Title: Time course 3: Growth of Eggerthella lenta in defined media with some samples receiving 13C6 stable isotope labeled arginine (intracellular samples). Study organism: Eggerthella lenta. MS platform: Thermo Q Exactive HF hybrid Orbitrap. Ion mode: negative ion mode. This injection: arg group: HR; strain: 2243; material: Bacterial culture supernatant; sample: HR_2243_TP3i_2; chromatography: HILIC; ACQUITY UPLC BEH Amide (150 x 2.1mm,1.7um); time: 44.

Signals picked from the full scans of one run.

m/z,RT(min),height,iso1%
193.0700,7.72,2.0e4,-
117.0558,7.72,2.0e4,-
187.0726,7.72,2.0e4,-
447.1314,7.72,1.9e4,-
209.0668,7.72,1.8e4,-
189.8891,7.72,1.7e4,-
291.9592,7.72,1.5e4,-
114.0561,7.73,8.0e4,-
181.0719,7.73,4.4e4,-
289.9572,7.73,3.7e4,-
283.9585,7.73,2.2e4,-
210.0702,7.73,2.2e4,-
187.8889,7.73,2.2e4,-
117.0431,7.73,2.0e4,-
285.9568,7.73,1.5e4,-
174.9263,7.75,1.2e5,16
410.8618,7.75,2.3e4,-
238.9320,7.75,2.0e4,-
132.0303,7.75,2.0e4,-
530.8663,7.75,1.7e4,-
394.8911,7.76,1.1e5,9
462.8790,7.76,3.4e4,-
114.9899,7.76,2.5e4,-
306.9194,7.76,2.1e4,-
342.8736,7.76,2.0e4,-
202.9353,7.76,2.0e4,-
101.9415,7.76,1.9e4,-
442.8947,7.76,1.7e4,-
262.0024,7.76,1.6e4,-
320.8913,7.77,3.1e4,-
98.9069,7.77,1.8e4,-
401.9262,7.77,1.5e4,-
326.9037,7.78,9.6e4,-
91.0203,7.78,5.0e4,-
252.9037,7.78,2.3e4,-
91.0002,7.78,1.9e4,-
128.0622,7.78,1.8e4,-
144.9166,7.78,1.7e4,-
128.0090,7.78,1.6e4,-
144.9565,7.79,3.4e4,-
172.9580,7.79,3.4e4,-
333.9386,7.79,2.6e4,-
177.0429,7.81,2.6e4,-
91.0079,7.83,1.9e4,-
146.9982,7.83,1.7e4,-
111.0201,7.84,1.2e5,-
175.0184,7.84,1.0e5,-
258.9161,7.84,8.1e4,-
219.9920,7.84,5.8e4,-
259.9960,7.84,3.3e4,-
243.0060,7.84,2.2e4,-
264.9348,7.84,1.7e4,-
197.9633,7.86,5.8e4,-
254.9268,7.86,1.7e4,-
102.9569,7.87,5.3e4,-
116.9049,7.87,3.8e4,-
146.9322,7.87,1.7e4,-
353.8964,7.87,1.5e4,-
236.9531,7.88,2.1e4,-
396.8918,7.88,2.0e4,-
100.9519,7.90,5.5e4,-
189.9317,7.90,1.5e4,-
129.9758,7.91,2.2e5,-
116.0718,7.91,1.9e5,-
91.0193,7.91,5.3e4,-
115.8964,7.91,5.3e4,-
116.9515,7.91,3.7e4,-
239.9033,7.91,2.9e4,-
90.9337,7.91,2.8e4,-
116.9331,7.91,1.5e4,-
115.9442,7.93,9.6e4,-
207.9313,7.93,3.0e4,-
275.8800,7.93,2.0e4,-
224.9088,7.93,2.0e4,-
132.9002,7.94,2.8e4,-
145.9310,7.94,1.8e4,-
163.8975,7.95,1.5e5,-
192.9289,7.95,7.7e4,-
199.9694,7.95,7.5e4,-
312.8366,7.95,6.8e4,-
184.9160,7.95,6.6e4,-
229.9012,7.95,5.4e4,-
285.9088,7.95,4.4e4,-
200.8590,7.95,3.3e4,-
260.9164,7.95,2.6e4,-
178.9033,7.95,2.3e4,-
192.9115,7.95,2.2e4,-
189.9213,7.95,1.5e4,-
294.8312,7.96,3.4e4,-
164.8976,7.96,1.8e4,-
121.9047,7.96,1.6e4,-
98.9393,7.97,1.7e5,-
177.9032,7.97,1.3e5,-
180.8997,7.97,4.4e4,-
115.9160,7.97,3.7e4,-
328.9041,7.97,3.0e4,-
91.0004,7.97,2.0e4,-
183.9344,7.97,2.0e4,-
408.8238,7.97,1.8e4,-
165.0226,7.97,1.8e4,-
146.9387,7.98,2.2e5,3
223.9088,7.98,1.1e5,-
115.8983,7.98,9.2e4,-
201.9063,7.98,7.3e4,-
135.8948,7.98,6.1e4,-
100.9154,7.98,6.0e4,-
144.8919,7.98,4.9e4,-
148.0439,7.98,4.0e4,-
116.9057,7.98,3.6e4,-
116.9966,7.98,1.5e4,-
128.0093,7.98,1.5e4,-
115.9129,7.98,1.5e4,-
136.8917,8.00,1.4e5,-
119.9076,8.00,5.0e4,-
335.8914,8.00,4.6e4,-
148.9188,8.00,2.1e4,-
137.8919,8.00,2.0e4,-
386.8419,8.00,1.8e4,-
313.8371,8.00,1.8e4,-
225.8976,8.00,1.8e4,-
123.0088,8.00,1.6e4,-
118.9242,8.01,8.9e4,-
100.9525,8.01,5.5e4,-
171.9470,8.01,3.3e4,-
188.9334,8.01,3.1e4,-
212.9110,8.01,2.9e4,-
256.8465,8.01,2.7e4,-
121.9441,8.01,2.3e4,-
174.8872,8.01,1.7e4,-
116.9344,8.01,1.6e4,-
130.0510,8.02,1.6e5,-
273.8913,8.02,7.0e4,-
195.9059,8.02,6.3e4,12
144.8927,8.02,4.1e4,-
100.9532,8.02,4.0e4,-
325.8626,8.02,2.1e4,-
187.1089,8.02,1.6e4,-
229.8745,8.02,1.6e4,-
237.8714,8.02,1.6e4,-
199.8512,8.03,3.6e4,-
233.9709,8.03,2.1e4,-
240.8711,8.03,2.0e4,-
148.9702,8.03,1.8e4,-
367.9070,8.03,1.7e4,-
154.9657,8.04,1.4e5,-
96.9602,8.04,2.9e4,-
146.9387,8.09,1.9e5,-
160.9356,8.09,7.5e4,-
119.9470,8.09,7.4e4,-
91.0199,8.09,6.0e4,-
165.8945,8.09,5.2e4,-
216.8539,8.09,5.2e4,20
134.8652,8.09,5.1e4,-
144.9559,8.09,4.3e4,-
90.9869,8.09,3.5e4,-
116.9521,8.09,3.2e4,-
192.9003,8.09,3.1e4,-
61.9970,8.09,3.0e4,-
196.8948,8.09,3.0e4,-
136.8630,8.09,2.4e4,-
104.9539,8.09,2.0e4,-
159.9393,8.09,1.9e4,-
317.8306,8.09,1.6e4,-
234.8724,8.09,1.5e4,-
209.9193,8.09,1.5e4,-
96.9697,8.10,1.1e5,-
161.9137,8.10,4.6e4,-
207.9187,8.10,3.6e4,-
116.9312,8.10,2.7e4,-
183.9744,8.10,2.7e4,-
265.8512,8.10,2.6e4,-
153.8686,8.10,2.5e4,-
315.8337,8.10,2.2e4,-
196.9032,8.10,2.2e4,-
264.8822,8.10,2.1e4,-
100.9378,8.10,2.1e4,-
169.8341,8.10,1.8e4,-
144.9433,8.10,1.6e4,-
115.9262,8.12,3.2e4,-
91.0070,8.12,2.1e4,-
132.8679,8.13,7.0e4,-
167.8367,8.13,1.7e4,-
213.8800,8.14,1.6e5,-
117.9192,8.14,1.0e5,-
215.8769,8.14,5.8e4,-
102.9488,8.14,4.3e4,-
257.8196,8.14,3.5e4,-
255.8225,8.14,2.9e4,-
215.8688,8.14,1.9e4,-
267.8482,8.14,1.8e4,-
219.8457,8.14,1.8e4,-
155.8658,8.14,1.5e4,-
115.9445,8.15,5.9e4,-
214.8800,8.15,3.6e4,-
146.9998,8.15,1.6e4,-
146.9345,8.15,1.6e4,-
144.9557,8.16,3.0e4,-
316.9096,8.16,2.3e4,-
91.0202,8.17,5.5e4,-
190.8885,8.17,3.5e4,-
